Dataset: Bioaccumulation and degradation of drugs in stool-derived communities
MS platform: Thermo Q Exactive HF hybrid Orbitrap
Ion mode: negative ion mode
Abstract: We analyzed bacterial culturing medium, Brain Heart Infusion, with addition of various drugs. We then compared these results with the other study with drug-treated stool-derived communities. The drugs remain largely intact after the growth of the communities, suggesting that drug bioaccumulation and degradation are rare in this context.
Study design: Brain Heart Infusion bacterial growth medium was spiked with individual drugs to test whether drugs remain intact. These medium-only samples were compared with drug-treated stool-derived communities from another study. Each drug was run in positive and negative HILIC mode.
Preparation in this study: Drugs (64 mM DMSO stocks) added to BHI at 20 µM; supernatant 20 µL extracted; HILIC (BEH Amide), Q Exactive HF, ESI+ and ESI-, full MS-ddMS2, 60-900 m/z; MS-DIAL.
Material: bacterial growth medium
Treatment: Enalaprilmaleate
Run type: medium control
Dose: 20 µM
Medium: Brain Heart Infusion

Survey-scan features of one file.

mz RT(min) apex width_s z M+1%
247.120 0.44 1.6e5 3 - -
268.109 0.44 1.5e5 2 - -
165.066 0.44 1.5e5 3 - -
129.038 0.44 1.5e5 22 - -
175.061 0.44 9.2e5 3 - -
128.948 0.44 8.9e5 2 - -
151.051 0.44 3.1e5 5 - -
173.926 0.44 3.0e5 3 - -
229.937 0.44 1.7e5 7 - -
127.951 0.44 1.7e5 1 - -
139.006 0.44 1.6e5 2 - -
437.291 0.44 1.5e5 3 - -
214.880 0.44 1.3e5 3 - -
160.841 0.45 1.4e6 3 - -
162.838 0.45 1.4e6 4 - -
94.994 0.45 1.1e6 4 - -
187.861 0.45 8.0e5 3 - -
130.943 0.45 6.7e5 3 - -
189.858 0.45 5.4e5 3 - -
257.819 0.45 4.7e5 3 - -
255.822 0.45 4.5e5 3 - -
164.836 0.45 3.9e5 4 - -
129.019 0.45 3.3e5 3 - -
215.032 0.45 3.0e5 5 - -
225.061 0.45 2.1e5 10 - -
277.062 0.45 1.7e5 2 - -
75.008 0.45 1.6e5 6 - -
248.922 0.45 1.6e5 3 - -
136.909 0.45 1.4e5 3 - -
221.903 0.45 1.4e5 3 - -
217.029 0.45 1.3e5 6 - -
122.024 0.46 9.9e5 3 - -
242.013 0.46 6.2e5 3 - -
180.899 0.46 2.9e5 3 - -
197.808 0.46 2.8e5 2 - -
167.931 0.46 2.7e5 2 - -
195.810 0.46 2.2e5 2 - -
259.816 0.46 1.6e5 2 - -
102.956 0.46 1.6e5 3 - -
99.044 0.46 1.3e5 2 - -
231.089 0.47 1.3e6 4 1 12
116.928 0.47 1.2e6 5 - -
214.087 0.47 1.0e6 2 1 15
115.026 0.47 9.0e5 2 - -
421.187 0.47 5.0e5 2 1 23
255.932 0.47 4.2e5 2 - -
117.007 0.47 3.9e5 2 - -
198.150 0.47 3.2e5 2 - -
140.985 0.47 3.0e5 3 - -
443.180 0.47 2.8e5 2 - -
204.899 0.47 2.1e5 2 - -
204.027 0.47 1.9e5 2 - -
128.959 0.47 1.8e5 4 - -
240.911 0.47 1.8e5 4 - -
214.928 0.47 1.6e5 2 - -
119.946 0.47 1.4e5 2 - -
255.129 0.47 1.4e6 4 1 18
208.098 0.47 1.0e6 2 - -
114.981 0.47 7.7e5 2 - -
184.134 0.47 7.2e5 2 - -
222.113 0.47 4.7e5 3 - -
198.059 0.47 3.0e5 2 - -
256.192 0.47 2.6e5 2 - -
291.106 0.47 1.5e5 4 - -
132.867 0.47 1.5e5 5 - -
210.113 0.47 1.4e5 5 - -
159.102 0.48 1.2e6 3 1 10
173.081 0.48 9.9e5 3 - -
313.177 0.48 9.0e5 3 1 19
276.124 0.48 8.4e5 2 - -
172.080 0.48 8.1e5 2 - -
189.040 0.48 4.3e5 5 - -
214.072 0.48 4.2e5 6 - -
112.040 0.48 4.0e5 2 - -
194.082 0.48 3.5e5 3 - -
262.109 0.48 3.4e5 3 - -
170.118 0.48 3.3e5 2 - -
152.071 0.48 2.7e5 3 - -
168.066 0.48 2.1e5 7 - -
274.109 0.48 2.1e5 2 - -
171.066 0.48 2.0e5 6 - -
194.045 0.48 1.6e5 7 - -
169.011 0.48 1.5e5 2 - -
165.074 0.48 1.3e5 20 - -
138.055 0.49 1.1e6 3 - -
228.160 0.49 8.0e5 2 - -
226.108 0.49 6.7e5 3 1 18
260.097 0.49 4.4e5 2 - -
256.098 0.49 2.8e5 3 - -
154.050 0.49 2.3e5 6 - -
158.064 0.49 2.1e5 3 - -
285.071 0.49 1.8e5 3 - -
325.177 0.49 1.6e5 3 - -
196.061 0.49 1.6e5 5 - -
284.114 0.49 1.4e5 2 - -
299.161 0.49 1.4e6 3 1 15
214.145 0.49 8.9e5 3 1 16
115.039 0.49 7.0e5 2 - -
131.070 0.49 6.5e5 1 - -
401.193 0.49 6.0e5 3 1 21
